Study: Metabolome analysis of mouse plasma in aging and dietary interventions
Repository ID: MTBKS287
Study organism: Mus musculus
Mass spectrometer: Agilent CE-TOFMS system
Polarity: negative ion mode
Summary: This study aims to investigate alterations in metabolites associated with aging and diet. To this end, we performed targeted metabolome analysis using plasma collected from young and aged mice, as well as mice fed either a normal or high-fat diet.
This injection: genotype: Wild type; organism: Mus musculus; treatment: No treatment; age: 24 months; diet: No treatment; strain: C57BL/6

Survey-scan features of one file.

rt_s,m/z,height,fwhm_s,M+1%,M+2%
934,118.364,2.3e3,7,-,-
934,123.995,1.9e3,5,-,-
934,121.638,1.7e3,3,-,-
935,120.467,4.6e3,5,-,-
935,121.279,2.3e3,7,-,-
935,131.036,1.7e3,11,-,-
936,60.149,7.4e3,7,-,-
936,119.989,7.1e3,14,-,-
936,120.505,4.2e3,3,-,-
936,60.565,3.8e3,8,-,-
936,118.180,2.1e3,5,-,-
937,118.972,1.9e3,11,-,-
937,121.613,1.7e3,9,-,-
938,120.410,4.7e3,7,-,-
938,118.851,1.6e3,5,-,-
938,58.866,4.2e3,5,-,-
938,123.990,1.9e3,10,-,-
938,89.024,1.7e3,8,-,-
939,60.185,6.8e3,8,-,-
939,60.325,5.2e3,5,-,-
939,58.586,3.4e3,7,-,-
939,118.490,2.1e3,5,-,-
939,121.844,1.5e3,11,-,-
940,92.192,3.6e3,8,-,-
940,61.487,1.9e3,7,-,-
940,120.825,3.0e3,5,-,-
940,212.002,1.9e3,10,-,-
941,60.664,3.5e3,3,-,-
941,682.023,1.9e3,47,-,-
942,61.684,1.8e3,6,-,-
942,121.497,2.1e3,5,-,-
942,137.044,1.6e3,33,-,-
943,92.214,3.5e3,7,-,-
943,96.975,1.6e3,11,-,-
944,121.562,1.8e3,9,-,-
944,58.688,4.1e3,6,-,-
945,91.036,2.1e3,17,-,-
946,118.301,2.1e3,7,-,-
946,60.955,2.5e3,5,-,-
947,92.148,8.1e3,21,-,-
947,60.651,3.7e3,3,-,-
947,118.681,1.9e3,6,-,-
947,106.021,1.7e3,18,-,-
948,120.640,3.6e3,12,-,-
948,92.220,3.2e3,5,-,-
948,121.318,2.2e3,7,-,-
948,75.980,2.2e3,122,-,-
948,60.185,7.0e3,21,-,-
948,60.275,5.9e3,6,-,-
948,121.600,1.8e3,8,-,-
948,121.690,1.6e3,6,-,-
948,121.960,1.5e3,10,-,-
949,120.174,8.3e3,6,-,-
949,134.044,2.8e3,251,-,-
950,118.934,2.0e3,11,-,-
950,60.303,5.7e3,6,-,-
950,61.264,2.3e3,7,-,-
950,61.373,2.0e3,9,-,-
951,59.933,7.9e3,7,-,-
951,92.225,3.4e3,7,-,-
951,60.792,3.1e3,6,-,-
952,121.350,2.3e3,4,-,-
953,58.635,4.1e3,7,-,-
953,121.472,2.0e3,6,-,-
954,120.276,6.3e3,3,-,-
954,58.942,4.9e3,13,-,-
954,61.565,1.7e3,3,-,-
954,61.091,3.5e3,26,-,-
955,132.031,1.5e3,11,-,-
956,118.231,2.2e3,5,-,-
956,60.321,5.3e3,5,-,-
956,58.857,4.2e3,7,-,-
956,60.565,3.9e3,12,-,-
957,135.029,5.1e3,8,-,-
957,58.732,4.4e3,8,-,-
958,60.470,4.3e3,5,-,-
958,61.159,2.5e3,6,-,-
958,61.200,2.5e3,6,-,-
958,118.516,2.0e3,7,-,-
959,91.038,2.3e3,5,-,-
959,118.225,2.2e3,7,-,-
960,120.442,4.5e3,7,-,-
960,61.410,1.9e3,7,-,-
960,117.056,2.7e3,20,-,-
960,118.180,2.1e3,9,-,-
962,92.214,3.2e3,6,-,-
962,61.114,3.1e3,13,-,-
963,58.968,4.5e3,5,-,-
963,60.946,2.6e3,3,-,-
963,137.049,1.7e3,8,-,-
963,89.022,1.7e3,5,-,-
964,60.089,1.1e4,7,-,-
964,120.345,5.4e3,6,-,-
964,121.177,2.7e3,5,-,-
964,58.520,3.0e3,5,-,-
965,61.337,2.3e3,6,-,-
965,123.991,1.8e3,11,-,-
966,60.167,7.3e3,29,-,-
966,120.806,3.0e3,4,-,-
966,118.731,1.8e3,4,-,-
968,60.782,3.2e3,9,-,-
968,61.442,2.0e3,7,-,-
968,62.095,1.4e3,7,-,-
968,60.673,3.4e3,5,-,-
969,61.273,2.2e3,7,-,-
969,121.883,1.5e3,5,-,-
969,96.970,1.5e3,33,-,-
970,123.995,2.1e3,11,-,-
970,61.542,1.8e3,6,-,-
970,61.766,1.5e3,5,-,-
970,121.408,2.1e3,5,-,-
970,118.705,1.9e3,4,-,-
971,60.483,4.1e3,6,-,-
971,144.992,1.7e3,75,-,-
972,60.284,5.7e3,6,-,-
972,61.209,2.5e3,5,-,-
972,92.561,1.4e3,5,-,-
972,61.720,1.6e3,7,-,-
974,58.942,4.8e3,7,-,-
974,92.315,2.4e3,7,-,-
974,61.825,1.5e3,6,-,-
974,123.991,1.8e3,6,-,-
975,119.989,6.8e3,8,-,-
975,121.516,2.0e3,5,-,-
976,118.934,2.0e3,3,-,-
976,117.973,1.8e3,5,-,-
976,92.521,1.6e3,5,-,-
977,119.893,8.2e3,12,-,-
977,61.382,1.9e3,7,-,-
977,89.022,1.7e3,19,-,-
978,59.951,7.8e3,7,-,-
978,120.416,4.9e3,7,-,-
978,58.973,4.5e3,4,-,-
978,58.714,4.4e3,5,-,-
978,155.000,1.5e3,18,-,-
980,120.180,8.2e3,7,-,-
980,61.091,3.4e3,32,-,-
980,61.464,1.9e3,7,-,-
980,61.839,1.6e3,7,-,-
980,119.983,7.1e3,9,-,-
980,60.946,2.7e3,8,-,-
980,121.395,2.2e3,4,-,-
980,123.991,1.9e3,5,-,-
982,118.794,1.9e3,5,-,-
982,194.984,1.4e3,9,-,-
984,61.109,2.8e3,3,-,-
984,120.761,3.1e3,9,-,-
984,121.138,2.9e3,5,-,-
984,62.068,1.4e3,7,-,-
985,120.474,4.3e3,6,-,-
985,121.613,1.9e3,11,-,-
985,61.665,1.6e3,5,-,-
986,60.185,6.9e3,26,-,-
986,118.162,2.1e3,3,-,-
986,60.167,7.3e3,11,-,-
986,92.550,1.5e3,5,-,-
987,167.020,5.1e3,11,-,-
987,179.016,4.7e3,14,-,-
988,61.574,1.7e3,9,-,-
988,77.025,1.6e3,18,-,-
990,120.511,4.4e3,7,-,-
990,120.787,3.0e3,6,-,-
990,120.174,8.4e3,7,-,-
990,60.882,2.8e3,5,-,-
991,118.719,1.8e3,5,-,-
991,121.902,1.5e3,9,-,-
992,58.902,4.0e3,5,-,-
992,58.585,3.6e3,5,-,-
992,106.022,1.7e3,92,-,-
992,119.823,9.7e3,7,-,-
992,58.737,4.3e3,5,-,-
992,120.985,2.6e3,5,-,-
992,155.005,1.6e3,7,-,-
993,120.550,4.0e3,7,-,-
993,120.742,3.1e3,10,-,-
993,137.044,1.7e3,33,-,-
993,89.025,1.5e3,9,-,-
994,60.122,9.4e3,11,-,-
994,92.163,7.5e3,3,-,-
994,92.133,8.3e3,13,-,-
994,92.192,3.7e3,35,-,-
995,118.237,2.3e3,6,-,-
996,123.995,1.8e3,5,-,-
996,91.036,1.6e3,5,-,-
996,60.167,7.1e3,11,-,-
996,60.773,3.1e3,6,-,-
997,58.942,4.6e3,4,-,-
997,60.955,2.6e3,6,-,-
997,118.199,2.3e3,9,-,-
997,61.391,1.9e3,8,-,-
997,61.793,1.5e3,4,-,-
998,120.174,8.5e3,9,-,-
998,58.853,4.1e3,4,-,-
998,123.990,2.2e3,16,-,-
998,58.893,4.4e3,9,-,-
998,121.491,2.2e3,6,-,-
999,60.221,6.4e3,6,-,-
999,60.673,3.3e3,3,-,-
1000,60.185,6.7e3,7,-,-
1001,62.031,2.5e3,9,-,-
